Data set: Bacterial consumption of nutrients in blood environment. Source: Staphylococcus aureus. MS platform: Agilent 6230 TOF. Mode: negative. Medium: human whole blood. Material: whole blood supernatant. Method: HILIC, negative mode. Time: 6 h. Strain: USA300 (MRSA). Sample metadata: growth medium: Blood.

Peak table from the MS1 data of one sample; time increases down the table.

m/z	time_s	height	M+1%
362.932	721	9.0e3	-
497.303	721	7.0e3	-
1053.869	721	5.9e3	-
258.927	722	1.5e4	-
121.943	722	1.4e4	-
150.947	722	6.8e3	-
456.864	722	6.5e3	-
482.869	722	6.1e3	-
330.922	723	9.9e3	-
238.939	723	8.7e3	-
424.906	723	8.3e3	-
144.921	723	7.6e3	-
298.936	723	7.0e3	-
346.899	723	6.9e3	-
398.906	723	6.3e3	-
243.948	723	5.9e3	-
284.930	724	1.8e4	-
495.302	724	1.6e4	-
508.867	724	7.9e3	-
522.320	724	5.9e3	-
280.937	725	1.6e4	-
128.877	725	1.2e4	-
554.863	725	8.3e3	-
158.845	725	7.9e3	-
340.938	725	7.1e3	-
358.919	725	6.3e3	-
528.864	725	6.2e3	-
160.975	726	2.3e4	-
126.880	726	2.0e4	-
320.885	726	1.2e4	-
169.872	726	1.1e4	-
388.878	726	9.4e3	-
187.860	726	9.4e3	-
189.932	726	9.2e3	-
179.899	726	6.9e3	-
324.927	726	6.6e3	-
250.851	727	8.4e3	-
486.878	728	2.0e4	26
273.959	728	9.7e3	-
450.850	728	6.6e3	-
435.872	728	6.2e3	-
590.836	729	1.1e4	-
183.862	729	8.5e3	-
191.943	729	6.9e3	-
549.849	729	6.1e3	-
246.853	730	1.1e4	-
192.923	730	8.6e3	-
678.806	730	8.3e3	-
404.913	730	6.8e3	-
522.850	731	1.2e4	-
532.869	731	9.0e3	-
356.920	732	2.2e4	27
548.850	732	1.9e4	-
392.893	732	1.3e4	34
262.933	732	1.2e4	-
195.853	732	7.6e3	-
1037.999	732	6.9e3	-
176.826	733	3.5e4	-
402.913	733	1.6e4	39
616.836	733	1.3e4	40
470.898	734	7.1e3	-
684.810	735	6.1e3	-
574.850	735	6.0e3	-
90.130	736	1.0e4	-
134.944	736	7.0e3	-
175.827	736	6.6e3	-
334.917	736	5.9e3	-
171.833	737	2.0e4	-
606.817	737	1.4e4	-
258.932	737	1.3e4	-
215.013	737	1.2e4	-
132.937	737	1.2e4	-
652.807	737	9.0e3	-
460.875	737	8.7e3	-
622.809	737	6.6e3	-
424.890	737	6.2e3	-
112.037	737	6.0e3	-
278.908	738	1.1e4	-
502.858	740	2.6e4	-
294.885	740	1.3e4	-
674.802	740	8.5e3	40
550.849	740	6.9e3	-
564.829	741	2.2e4	22
632.815	741	1.7e4	29
538.832	741	1.5e4	-
408.873	741	1.3e4	-
420.892	741	1.1e4	-
246.851	742	1.6e4	-
144.916	742	1.5e4	-
694.788	742	1.2e4	33
188.892	743	2.6e4	-
173.830	743	2.1e4	-
248.850	743	1.8e4	-
324.758	743	8.3e3	-
328.880	743	7.8e3	-
554.852	743	7.4e3	-
140.866	744	2.2e4	-
250.847	744	1.3e4	-
476.859	744	1.3e4	-
198.922	744	1.1e4	-
146.903	744	9.8e3	-
668.790	744	8.9e3	-
186.855	744	8.4e3	-
326.755	744	8.1e3	-
328.752	744	7.8e3	-
762.771	744	7.6e3	-
622.803	744	6.2e3	-
192.891	745	1.6e4	-
306.922	745	1.2e4	-
736.774	745	8.2e3	-
658.818	745	6.8e3	-
1037.997	745	6.2e3	-
1022.668	746	9.1e3	-
648.798	746	8.2e3	-
200.918	746	7.0e3	-
419.895	747	9.9e3	-
320.885	747	9.3e3	-
720.792	747	7.4e3	-
90.122	748	1.0e4	-
404.908	748	6.1e3	-
636.818	749	6.8e3	46
622.814	751	6.4e3	-
258.933	752	1.4e4	-
544.843	753	9.2e3	-
278.917	753	7.1e3	-
132.944	754	8.1e3	-
516.843	754	7.4e3	-
570.843	755	1.2e4	-
518.839	755	8.4e3	-
1037.991	756	9.4e3	-
262.938	756	9.2e3	-
396.912	756	7.3e3	-
700.800	757	7.9e3	-
638.821	757	6.7e3	-
610.824	757	6.0e3	-
370.914	758	6.3e3	-
234.943	758	6.0e3	-
182.979	760	9.2e3	-
612.826	760	8.1e3	-
412.892	762	1.2e4	-
480.874	762	6.6e3	-
586.822	762	6.5e3	-
550.856	764	6.4e3	-
110.984	765	1.7e4	-
136.986	765	1.3e4	-
386.896	765	1.2e4	-
388.895	765	1.0e4	-
528.858	765	6.3e3	-
258.937	766	1.5e4	-
414.889	766	1.1e4	-
508.865	766	8.0e3	-
416.878	766	7.0e3	-
250.946	767	2.8e4	-
190.953	767	1.9e4	-
220.963	767	1.9e4	-
350.922	767	1.2e4	-
346.906	767	1.1e4	-
168.956	767	1.1e4	-
189.959	767	9.7e3	-
267.940	767	8.9e3	-
456.868	767	6.5e3	-
674.794	767	6.0e3	-
638.813	767	6.0e3	-
249.953	768	2.3e4	-
378.138	768	1.2e4	-
186.964	768	1.0e4	-
184.950	768	9.1e3	-
482.869	768	8.5e3	-
424.895	768	8.4e3	-
132.919	768	8.1e3	-
366.916	768	6.3e3	-
182.025	768	6.0e3	-
262.946	769	9.5e3	-
656.871	769	8.3e3	-
354.969	769	6.6e3	-
278.955	769	6.1e3	-
292.937	770	2.3e4	-
162.961	770	1.4e4	-
205.957	770	1.1e4	-
268.937	770	1.1e4	-
1037.996	770	9.3e3	-
400.902	770	7.7e3	-
234.941	770	6.3e3	-
254.940	771	3.5e4	-
326.918	771	8.1e3	-
239.945	771	6.9e3	-
196.961	771	6.2e3	-
1021.592	772	1.1e4	-
396.903	772	7.8e3	-
584.819	772	5.9e3	-
281.938	773	1.4e4	-
418.884	773	1.4e4	-
171.834	773	1.2e4	-
656.880	773	1.1e4	-
486.867	773	1.0e4	-
444.872	773	6.9e3	-
398.897	773	6.8e3	-
306.935	774	3.2e4	18
270.945	774	1.0e4	-
402.896	774	9.5e3	-
184.947	774	7.5e3	-
63.982	774	7.4e3	-
338.964	774	7.3e3	-
590.826	774	6.8e3	-
560.822	774	6.5e3	-
554.840	774	5.9e3	-
360.912	775	8.4e3	-
376.900	775	7.4e3	-
524.841	775	6.4e3	-
492.855	775	6.0e3	-
334.919	776	2.1e4	-
291.942	776	1.2e4	-
512.848	776	6.3e3	-
276.945	777	1.1e4	-
410.893	777	1.1e4	-
538.831	777	7.4e3	-
296.937	777	7.0e3	-
484.859	777	5.9e3	-
524.834	777	5.9e3	-
314.925	778	3.1e4	-
324.927	778	1.7e4	-
340.924	778	1.6e4	-
402.892	778	8.9e3	-
342.925	779	1.1e4	-
388.895	779	9.3e3	-
316.929	780	2.8e4	-
308.934	780	1.7e4	-
182.984	780	6.1e3	-
232.947	781	2.4e4	-
164.835	781	1.8e4	-
358.922	781	1.0e4	-
392.892	781	8.9e3	-
178.961	782	1.9e4	-
224.944	782	1.6e4	-
342.928	782	8.7e3	-
382.897	782	7.4e3	-
223.949	782	6.7e3	-
300.923	783	2.4e4	-
326.921	783	9.9e3	-
299.933	783	8.8e3	-
315.925	783	6.5e3	-
318.920	784	1.3e4	-
326.917	784	1.0e4	-
394.893	784	8.6e3	-
408.890	784	7.9e3	-
1021.649	785	1.2e4	-
376.905	785	8.5e3	-
236.966	785	6.9e3	-
283.940	785	6.0e3	-
392.896	786	8.8e3	-
398.894	786	6.9e3	-
336.919	786	6.0e3	-
362.915	787	9.8e3	-
144.923	788	2.3e4	-
90.131	788	1.6e4	-
416.901	788	7.4e3	-
196.949	790	9.5e3	-
466.873	790	6.4e3	-
128.967	791	1.9e4	-
302.914	791	9.1e3	-
376.899	791	7.1e3	-
171.063	792	6.7e3	-
326.916	793	9.6e3	30
271.956	793	7.9e3	-
262.928	793	7.3e3	-
194.968	794	1.7e4	-
268.938	794	7.2e3	-
474.863	794	7.2e3	-
219.961	794	6.6e3	-
110.997	794	6.1e3	-
212.964	795	1.9e4	-
390.905	795	1.1e4	-
137.003	795	9.9e3	-
322.917	796	6.4e3	-
388.890	797	7.0e3	-
236.970	797	6.1e3	-
211.969	798	1.2e4	-
374.910	798	7.4e3	-
1037.996	799	1.0e4	-
456.861	799	6.2e3	-
392.890	800	6.6e3	-
216.949	801	9.4e3	-
206.965	801	8.7e3	-
408.895	801	8.2e3	-
368.895	801	7.5e3	-
262.925	801	7.5e3	-
137.005	803	9.2e3	-
157.976	805	1.3e4	-
235.947	805	6.2e3	-
156.006	805	6.2e3	-
178.844	805	6.0e3	-
159.059	805	5.9e3	-
540.827	807	6.7e3	-
388.882	809	7.2e3	-
283.005	810	1.5e4	-
240.944	810	9.9e3	-
358.913	812	6.7e3	-
518.834	814	6.3e3	-
240.947	815	8.4e3	-
111.865	817	1.3e4	-
368.896	817	7.1e3	-
324.919	817	7.0e3	-
232.929	818	1.6e4	-
206.965	819	6.9e3	-
281.006	820	7.7e3	-
90.131	821	1.7e4	-
186.968	822	6.6e3	-
224.942	823	6.1e3	-
464.846	824	6.1e3	-
192.970	825	1.7e4	-
205.960	825	6.6e3	-
550.842	825	6.1e3	-
135.971	826	9.6e3	-
194.964	828	1.8e4	-
63.985	828	9.5e3	-
362.907	828	6.5e3	-
235.035	829	6.2e3	-
316.937	830	1.3e4	-
466.872	831	6.4e3	-
462.871	831	6.1e3	-
63.987	832	7.5e3	-
186.971	832	6.7e3	-
156.008	832	6.1e3	-
281.005	833	7.0e3	-
1065.926	833	6.9e3	-
550.845	834	6.3e3	-
1021.598	835	1.3e4	-
334.927	836	9.6e3	-
148.954	836	9.0e3	-
400.902	836	8.0e3	-
508.862	837	6.7e3	-
137.005	838	1.0e4	-
374.903	838	6.6e3	-
296.951	838	6.4e3	-
206.966	839	6.6e3	-
398.899	839	6.0e3	-
446.894	840	7.3e3	-
474.861	841	7.4e3	-
157.008	842	1.8e4	-
175.968	844	7.7e3	-
430.864	844	6.8e3	-
198.964	845	9.3e3	-
374.908	845	6.6e3	-
143.982	845	5.9e3	-
294.948	846	7.4e3	-
216.020	846	7.3e3	-
466.876	846	6.4e3	-
90.132	847	1.6e4	-
388.887	847	7.4e3	-
416.900	847	6.8e3	-
206.963	848	6.2e3	-
216.017	848	6.0e3	-
216.942	850	8.5e3	-
1038.004	852	9.3e3	-
550.850	853	6.8e3	-
374.904	853	6.6e3	-
318.918	853	6.2e3	-
235.032	853	6.0e3	-
231.955	854	7.9e3	-
474.856	854	6.1e3	-
408.889	855	7.4e3	-
192.938	856	2.7e4	-
194.960	856	1.7e4	-
340.922	856	7.8e3	-
410.889	856	6.9e3	-
462.867	856	6.1e3	-
262.923	858	7.4e3	-
430.865	858	6.5e3	-
222.953	859	1.1e4	-
362.909	859	7.6e3	-
331.920	859	6.1e3	-
420.895	859	6.1e3	-
400.904	860	7.9e3	-
400.896	861	6.1e3	-
456.858	861	5.9e3	-
160.974	862	8.2e3	-
408.893	862	7.9e3	-
240.943	862	7.1e3	-
508.866	863	6.8e3	-
466.870	863	6.4e3	-
206.962	863	6.1e3	-
116.927	863	6.0e3	-
1037.995	864	8.3e3	-
205.959	865	6.0e3	-
235.950	866	7.6e3	-
388.884	866	7.5e3	-
370.895	866	5.9e3	-
129.975	867	2.3e4	-
290.939	867	1.0e4	-
326.911	868	7.4e3	-
284.931	869	8.1e3	-
408.894	870	8.6e3	-
186.969	870	6.9e3	-
258.924	872	8.0e3	-
182.986	872	6.0e3	-
508.859	874	6.5e3	-
128.967	875	1.6e4	-
89.023	875	7.2e3	-
410.892	875	6.7e3	-
240.942	875	6.7e3	-
